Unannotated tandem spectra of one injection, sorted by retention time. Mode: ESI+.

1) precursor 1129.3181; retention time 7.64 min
mass:
447.3484 430.0904 429.0893 418.9963 415.0364 400.9831 374.0767 373.0806 360.0279 359.0295 356.0711 355.0702 345.9772 344.9743 342.9979 341.0150 300.0613 299.0615 295.1019 286.0107 285.0092 283.0299 282.0506 281.0511 268.9793 267.0024 240.0964 239.0952 227.0228 226.0443 225.0433 221.0833 168.0561 167.0555 149.0455 91.0575
relative abundance:
43 206 356 54 111 38 34 58 226 615 357 772 43 93 48 37 307 999 55 116 378 62 36 120 50 33 153 871 130 45 520 194 105 609 264 794

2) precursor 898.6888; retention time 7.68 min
mass:
898.6887 304.1668 303.1542 302.1508 224.2015 206.1906 204.1752 178.1590 163.1481 121.1011 107.0854 95.0856 93.0696
relative abundance:
226 999 100 152 33 397 46 55 68 29 31 27 23

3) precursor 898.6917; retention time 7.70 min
mass:
898.6892 304.1669 303.1549 302.1512 224.2012 206.1906 204.1750 184.0735 178.1595 163.1483 107.0855
relative abundance:
203 999 81 133 40 391 43 38 43 59 25

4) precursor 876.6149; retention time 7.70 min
mass:
876.6097 741.5018 699.4543 575.4680 263.0677 204.1749 176.1432 162.1279 146.9819
relative abundance:
376 24 64 27 34 855 25 999 108

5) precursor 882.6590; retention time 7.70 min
mass:
882.6590 302.1511 222.1854 204.1748
relative abundance:
163 999 63 297

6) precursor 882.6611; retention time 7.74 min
mass:
882.6598 302.1511 222.1857 204.1749
relative abundance:
186 999 52 297

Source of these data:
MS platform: Q-Exactive
Study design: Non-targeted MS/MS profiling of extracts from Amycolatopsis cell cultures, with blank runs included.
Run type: blank
Method: Q-Exactive LC-MS/MS
Study: Amycolatopsis Extracts
